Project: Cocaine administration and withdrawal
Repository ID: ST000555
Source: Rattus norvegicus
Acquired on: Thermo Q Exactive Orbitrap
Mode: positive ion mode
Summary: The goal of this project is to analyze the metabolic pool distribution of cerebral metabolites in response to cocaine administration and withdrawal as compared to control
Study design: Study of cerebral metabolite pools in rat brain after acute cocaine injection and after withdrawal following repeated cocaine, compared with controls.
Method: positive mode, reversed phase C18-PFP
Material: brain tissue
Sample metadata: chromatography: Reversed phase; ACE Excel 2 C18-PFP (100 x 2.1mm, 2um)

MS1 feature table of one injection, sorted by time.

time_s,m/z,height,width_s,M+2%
171,339.3,1.0e5,2,-
171,709.4,5.9e4,3,-
171,594.2,5.3e4,4,-
171,852.8,4.7e4,6,-
171,526.8,3.1e4,2,-
172,752.8,1.1e5,3,-
172,753.6,8.8e4,2,-
172,333.2,4.4e4,2,-
172,267.2,3.9e4,2,-
172,484.8,3.7e4,3,-
172,477.1,3.6e4,4,-
172,596.1,3.3e4,7,-
172,770.7,3.2e4,3,-
172,95.0,3.2e4,5,-
172,730.3,2.7e4,5,-
172,621.1,2.6e4,5,-
172,397.1,2.6e4,3,-
172,651.3,1.1e5,4,-
172,546.9,9.3e4,4,-
172,399.2,7.3e4,2,-
172,475.9,6.6e4,2,-
172,806.2,5.9e4,4,-
172,717.5,5.4e4,4,-
172,595.3,5.1e4,4,-
172,271.1,5.1e4,3,-
172,437.7,3.7e4,3,-
172,601.8,3.4e4,2,-
172,999.7,2.8e4,4,-
172,94.3,2.8e4,9,-
173,760.6,8.9e4,3,-
173,860.8,4.0e4,4,-
173,868.9,3.9e4,8,-
173,547.5,3.5e4,5,-
173,251.2,3.4e4,3,-
173,885.5,3.1e4,9,-
173,461.3,2.8e4,3,-
173,760.0,6.9e4,2,-
173,628.0,6.3e4,2,-
173,278.1,3.3e4,3,-
173,531.4,3.2e4,4,-
173,609.0,3.0e4,3,-
173,888.2,3.0e4,4,-
173,534.6,2.9e4,8,-
174,500.7,1.2e5,3,-
174,236.1,1.1e5,2,-
174,445.2,9.3e4,2,-
174,645.3,8.1e4,3,-
174,314.2,5.9e4,2,-
174,456.7,5.5e4,3,-
174,728.3,4.3e4,7,-
174,721.2,4.1e4,4,-
174,845.0,3.6e4,4,-
174,237.2,3.3e4,5,-
174,842.5,3.1e4,2,-
174,978.7,2.9e4,3,-
174,516.3,2.8e4,2,-
174,529.1,8.8e4,2,-
174,676.4,6.0e4,2,-
174,601.0,3.7e4,4,-
174,707.3,3.4e4,4,-
174,633.2,3.3e4,3,-
174,813.9,3.1e4,3,-
174,843.5,2.7e4,4,-
174,444.7,2.6e4,2,-
174,667.7,1.0e5,4,-
174,823.0,6.7e4,2,-
174,821.8,6.1e4,4,-
174,695.3,5.0e4,6,-
174,684.7,4.4e4,3,-
174,712.8,4.4e4,2,-
174,807.9,4.2e4,2,-
174,653.1,3.9e4,5,-
174,844.3,3.6e4,2,-
174,979.9,3.3e4,3,-
174,766.6,3.3e4,2,-
174,903.7,3.2e4,4,-
174,751.6,2.9e4,5,-
174,907.5,2.8e4,4,-
174,550.6,2.8e4,3,-
175,617.3,1.1e5,2,-
175,768.6,9.4e4,2,-
175,687.3,8.8e4,4,-
175,820.4,8.6e4,3,-
175,666.7,8.2e4,3,-
175,679.1,7.4e4,4,-
175,683.5,5.4e4,3,-
175,638.8,5.0e4,2,-
175,689.7,4.5e4,6,-
175,727.2,4.4e4,3,-
175,682.1,4.1e4,4,-
175,681.0,4.0e4,3,-
175,834.6,3.9e4,4,-
175,735.0,3.7e4,2,-
175,836.7,3.5e4,3,-
175,892.3,3.5e4,4,-
175,833.6,3.4e4,4,-
175,947.5,2.9e4,5,-
175,206.5,2.9e4,2,-
175,829.2,2.8e4,3,-
175,542.2,2.6e4,8,-
175,745.8,2.6e4,4,-
175,665.5,1.0e5,2,-
175,831.7,8.7e4,4,-
175,646.2,7.6e4,3,-
175,852.0,6.8e4,3,-
175,373.2,6.3e4,3,-
175,657.5,5.8e4,4,-
175,687.8,5.2e4,6,-
175,659.8,4.9e4,2,-
175,970.9,4.4e4,2,-
175,561.5,4.2e4,4,-
175,804.2,3.8e4,7,-
175,841.9,3.5e4,2,-
175,557.3,3.3e4,4,-
175,778.3,3.0e4,5,-
175,866.8,3.0e4,3,-
175,900.5,1.0e5,2,-
175,540.9,1.0e5,4,-
175,612.9,1.0e5,5,-
175,454.0,6.8e4,2,-
175,634.3,5.8e4,6,-
175,834.0,5.5e4,3,-
175,649.5,4.6e4,3,-
175,510.8,4.4e4,3,-
175,858.8,4.1e4,3,-
175,552.2,4.0e4,2,-
175,874.3,3.9e4,5,-
175,884.5,3.5e4,4,-
175,949.7,3.4e4,3,-
175,372.4,3.3e4,3,-
175,725.5,3.3e4,3,-
175,930.6,2.8e4,3,-
175,992.0,2.7e4,4,-
176,820.8,9.7e4,4,-
176,411.8,6.1e4,2,-
176,748.5,6.0e4,3,-
176,934.8,5.3e4,3,-
176,827.6,5.1e4,4,-
176,726.7,4.4e4,2,-
176,300.3,4.2e4,2,-
176,918.7,3.9e4,5,-
176,701.1,3.8e4,3,-
176,704.6,3.8e4,7,-
176,529.8,3.7e4,2,-
176,985.5,3.5e4,5,-
176,937.3,3.2e4,9,-
176,845.4,2.9e4,2,-
176,490.8,1.2e5,2,-
176,901.1,8.5e4,4,-
176,998.2,6.4e4,3,-
176,806.9,6.2e4,2,-
176,900.1,6.2e4,3,-
176,919.5,4.9e4,3,-
176,596.6,4.8e4,5,-
176,952.6,4.2e4,2,-
176,303.8,4.2e4,1,-
176,997.2,3.4e4,3,-
176,716.5,3.2e4,7,-
176,492.2,3.2e4,3,-
176,774.3,3.1e4,11,-
176,305.8,3.0e4,2,-
176,826.8,3.0e4,5,-
176,277.3,2.8e4,2,-
176,936.8,2.8e4,5,-
177,701.8,1.3e5,3,-
177,705.3,7.5e4,3,-
177,749.2,6.0e4,2,-
177,690.4,4.7e4,5,-
177,775.5,4.5e4,4,-
177,932.6,4.4e4,3,-
177,939.2,3.7e4,2,-
177,898.2,3.5e4,2,-
177,905.9,3.0e4,3,-
177,861.9,2.9e4,6,-
177,917.8,6.6e4,3,-
177,925.1,6.4e4,2,-
177,752.1,5.1e4,2,-
177,994.6,4.6e4,3,-
177,693.0,4.3e4,6,-
177,753.1,4.1e4,4,-
177,661.6,3.8e4,9,-
177,864.7,3.7e4,6,-
177,980.2,3.7e4,2,-
177,502.1,3.7e4,4,-
177,889.3,3.5e4,6,-
178,647.1,1.1e5,3,-
178,863.0,8.4e4,4,-
178,739.8,7.3e4,3,-
178,614.8,7.2e4,6,-
178,788.0,7.1e4,2,-
178,213.0,6.4e4,2,-
178,730.6,5.9e4,2,-
178,880.0,4.6e4,4,-
178,791.6,4.2e4,2,-
178,974.0,3.8e4,3,-
178,680.6,3.8e4,4,-
178,968.9,3.5e4,4,-
178,348.3,3.2e4,2,-
178,783.8,3.1e4,4,-
178,907.1,3.0e4,6,-
